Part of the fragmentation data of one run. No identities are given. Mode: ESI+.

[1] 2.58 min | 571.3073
ion at 70.0332, 9 | ion at 86.0667, 13 | ion at 110.0451, 6 | ion at 116.0459, 5 | ion at 129.0790, 7 | ion at 130.0247, 4 | ion at 147.0530, 26 | ion at 186.1028, 7 | ion at 187.0883, 8 | ion at 201.1045, 4 |
ion at 214.0992, 4 | ion at 215.0858, 10 | ion at 216.1225, 4 | ion at 227.0870, 9 | ion at 229.1368, 6 | ion at 244.1138, 100 | ion at 245.1172, 14 | ion at 458.2566, 4

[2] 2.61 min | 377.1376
ion at 172.0662, 19 | ion at 198.0485, 6 | ion at 200.0623, 6 | ion at 216.0595, 11 | ion at 243.0722, 100 | ion at 244.0751, 12 | ion at 359.1266, 5 | ion at 377.1377, 32

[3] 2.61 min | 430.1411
ion at 86.0665, 17 | ion at 88.0096, 7 | ion at 97.0731, 13 | ion at 116.0442, 10 | ion at 125.0712, 33 | ion at 143.0929, 12 | ion at 153.0683, 24 | ion at 154.9881, 9 | ion at 171.0820, 24 | ion at 172.9997, 11 |
ion at 185.0660, 9 | ion at 189.0916, 14 | ion at 194.0987, 12 | ion at 227.1115, 70 | ion at 228.1152, 11 | ion at 245.1238, 100 | ion at 246.1260, 12 | ion at 307.0828, 12

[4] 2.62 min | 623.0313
ion at 289.9330, 4 | ion at 331.9427, 10 | ion at 351.9504, 7 | ion at 393.9643, 15 | ion at 413.9706, 9 | ion at 415.9645, 9 | ion at 455.9825, 14 | ion at 457.9774, 5 | ion at 475.9897, 15 | ion at 477.9843, 28 |
ion at 478.9813, 4 | ion at 540.0035, 80 | ion at 541.0067, 8 | ion at 558.0159, 27 | ion at 623.0302, 100

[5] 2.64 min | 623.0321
ion at 289.9295, 4 | ion at 290.9149, 4 | ion at 331.9433, 7 | ion at 351.9511, 4 | ion at 353.9457, 4 | ion at 393.9619, 13 | ion at 395.9605, 4 | ion at 413.9695, 10 | ion at 415.9666, 10 | ion at 455.9814, 15 |
ion at 457.9790, 4 | ion at 475.9895, 15 | ion at 477.9853, 32 | ion at 478.9882, 4 | ion at 540.0024, 76 | ion at 541.0074, 8 | ion at 558.0146, 24 | ion at 623.0312, 100

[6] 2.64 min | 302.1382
ion at 70.0336, 4 | ion at 114.0285, 10 | ion at 116.0440, 9 | ion at 125.0452, 3 | ion at 130.0403, 12 | ion at 132.0559, 31 | ion at 142.0423, 6 | ion at 142.0978, 3 | ion at 144.0573, 10 | ion at 144.0778, 7 |
ion at 159.0697, 100 | ion at 160.0541, 3 | ion at 160.0738, 10 | ion at 170.0381, 17 | ion at 171.0493, 3 | ion at 285.1098, 6

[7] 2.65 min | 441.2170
ion at 70.0325, 17 | ion at 86.0673, 33 | ion at 110.0418, 18 | ion at 116.0436, 19 | ion at 156.0542, 16 | ion at 164.0854, 59 | ion at 166.0647, 16 | ion at 185.0744, 17 | ion at 196.1164, 16 | ion at 212.1099, 29 |
ion at 213.1083, 16 | ion at 229.1388, 22 | ion at 230.1217, 93 | ion at 231.1267, 29 | ion at 244.0836, 17 | ion at 357.1718, 100 | ion at 405.1934, 29 | ion at 439.2495, 17

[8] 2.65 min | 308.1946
ion at 113.0445, 12 | ion at 136.9993, 40 | ion at 155.0956, 100 | ion at 156.0990, 9 | ion at 172.1243, 46 | ion at 173.1264, 3 | ion at 193.1517, 4 | ion at 306.1592, 4

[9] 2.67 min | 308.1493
ion at 113.0439, 19 | ion at 136.9993, 54 | ion at 155.0956, 100 | ion at 156.0989, 8 | ion at 172.1236, 42

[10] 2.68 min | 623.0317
ion at 289.9315, 5 | ion at 290.9142, 4 | ion at 331.9439, 6 | ion at 351.9514, 4 | ion at 393.9643, 15 | ion at 413.9703, 9 | ion at 415.9659, 11 | ion at 455.9835, 16 | ion at 457.9765, 4 | ion at 475.9904, 16 |
ion at 477.9849, 28 | ion at 540.0036, 76 | ion at 541.0055, 10 | ion at 558.0139, 26 | ion at 623.0309, 100

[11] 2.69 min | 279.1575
ion at 69.0374, 8 | ion at 86.0667, 100 | ion at 87.0703, 4 | ion at 120.0548, 54 | ion at 121.0592, 4 | ion at 166.0658, 12

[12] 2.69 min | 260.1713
ion at 79.0234, 9 | ion at 84.0507, 12 | ion at 84.9988, 100 | ion at 86.0682, 9 | ion at 91.0254, 6 | ion at 107.0217, 8 | ion at 111.0261, 7 | ion at 116.0393, 7 | ion at 120.0531, 6 | ion at 131.0610, 11 |
ion at 136.9071, 9 | ion at 144.0213, 11 | ion at 144.0793, 14 | ion at 147.0687, 7 | ion at 159.0574, 6 | ion at 201.0952, 14 | ion at 227.0392, 7 | ion at 260.1694, 24

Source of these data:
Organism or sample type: Ramaria araiospora var. araiospora
Acquired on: impact HD
Extract: methanol
Material: mushroom fruiting body tissue
Setting: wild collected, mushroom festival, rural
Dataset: Mount Pisgah Mushrooms 2019 Samples
